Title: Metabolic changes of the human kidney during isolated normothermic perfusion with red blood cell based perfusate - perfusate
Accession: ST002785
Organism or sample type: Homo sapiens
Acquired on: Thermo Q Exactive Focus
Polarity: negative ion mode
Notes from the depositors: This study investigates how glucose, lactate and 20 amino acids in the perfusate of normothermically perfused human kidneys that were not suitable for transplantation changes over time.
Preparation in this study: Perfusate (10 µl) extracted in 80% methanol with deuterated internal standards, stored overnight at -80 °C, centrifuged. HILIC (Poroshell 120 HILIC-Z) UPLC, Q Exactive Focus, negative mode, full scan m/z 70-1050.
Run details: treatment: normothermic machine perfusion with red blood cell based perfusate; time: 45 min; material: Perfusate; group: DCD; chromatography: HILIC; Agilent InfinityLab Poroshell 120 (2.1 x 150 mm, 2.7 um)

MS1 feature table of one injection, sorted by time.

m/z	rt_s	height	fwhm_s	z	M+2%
199.097	565	5.4e4	19	-	-
332.084	566	2.3e5	103	-	-
262.069	566	7.1e4	17	-	-
348.103	566	5.7e4	67	-	-
173.082	567	2.5e5	24	1	-
155.046	567	5.0e4	32	-	-
173.056	568	9.5e4	33	-	-
114.020	569	4.2e4	110	-	-
198.074	569	6.7e4	17	-	-
265.044	570	6.2e4	15	-	-
467.152	570	6.2e4	17	-	-
131.037	570	4.0e4	14	-	-
202.048	570	3.9e4	15	-	-
276.054	570	3.3e4	14	-	-
411.093	570	6.3e4	15	-	-
135.030	571	3.1e4	7	-	-
310.009	572	3.3e4	14	-	-
126.003	573	9.2e4	14	-	-
140.986	574	9.8e4	18	-	-
206.010	574	4.3e4	12	-	-
125.010	574	4.3e4	12	-	-
119.001	574	3.7e4	11	-	-
91.003	575	5.2e4	52	-	-
229.119	576	2.2e5	46	-	-
287.081	576	7.8e4	14	-	-
188.101	576	3.0e4	10	-	-
105.019	578	2.2e5	15	-	-
119.071	579	3.3e4	3	-	-
180.078	579	3.1e4	59	-	-
135.030	580	7.5e4	8	-	-
534.166	580	3.9e4	10	-	-
196.059	581	7.0e4	14	-	-
210.044	581	3.2e4	11	-	-
115.059	582	6.4e4	14	-	-
220.971	584	7.0e4	88	-	-
119.070	584	3.8e4	3	-	-
157.976	584	4.5e4	79	-	-
171.077	584	3.2e4	13	-	-
287.081	585	7.4e4	6	-	-
96.986	585	5.4e4	3	-	-
130.957	585	3.1e4	76	-	-
119.069	586	4.5e4	13	-	-
346.992	587	2.2e5	16	-	-
213.012	587	6.3e4	44	-	-
283.078	587	2.9e4	81	-	-
154.947	588	5.1e4	91	-	-
222.968	588	3.1e4	87	-	-
119.000	588	4.5e4	12	-	-
101.981	589	5.2e4	32	-	-
173.957	589	4.3e4	48	-	-
119.947	589	4.2e4	48	-	-
96.986	589	4.2e4	2	-	-
135.030	589	1.7e5	7	-	-
287.081	589	6.7e4	4	-	-
142.975	590	3.1e4	34	-	-
143.991	590	4.7e4	36	-	-
135.030	591	2.0e5	2	-	-
140.971	592	3.5e4	12	-	-
232.979	592	7.8e4	94	-	-
450.085	592	4.9e4	55	-	-
140.986	593	7.9e4	8	-	-
141.061	593	3.6e4	26	-	-
135.030	594	2.3e5	2	-	-
144.975	594	3.5e4	25	-	-
223.020	595	1.5e5	36	-	-
158.989	595	3.8e4	54	-	-
235.973	596	2.2e5	64	-	-
181.009	597	7.7e4	74	-	-
224.096	597	6.4e4	123	-	-
428.102	597	1.4e5	102	1	-
120.012	597	4.5e4	27	-	-
332.047	597	3.5e4	36	-	-
116.035	598	7.3e4	78	-	-
189.997	599	6.7e4	21	-	-
140.972	599	3.4e4	24	-	-
149.045	600	8.8e4	44	-	-
160.061	600	7.7e4	96	-	-
140.986	600	6.3e4	55	-	-
119.070	600	4.2e4	4	-	-
141.062	600	3.1e4	9	-	-
102.056	600	7.8e4	14	-	-
222.134	602	5.2e4	14	-	-
145.098	604	1.3e5	147	-	-
173.056	605	1.4e5	12	-	-
155.046	605	7.1e4	11	-	-
187.072	606	1.3e5	43	-	-
201.025	606	8.5e4	46	-	-
217.003	607	1.2e5	54	-	-
236.052	607	3.1e4	10	-	-
236.971	607	1.3e5	69	-	-
326.109	607	6.1e4	22	-	-
216.036	609	3.6e4	21	-	-
127.076	609	2.9e4	54	-	-
225.061	610	4.9e4	24	-	-
122.033	610	3.1e4	16	-	-
217.029	611	1.8e5	19	-	-
278.981	611	5.6e4	16	-	-
119.070	611	4.8e4	21	-	-
171.066	612	1.8e5	43	-	-
283.029	612	3.2e4	12	-	-
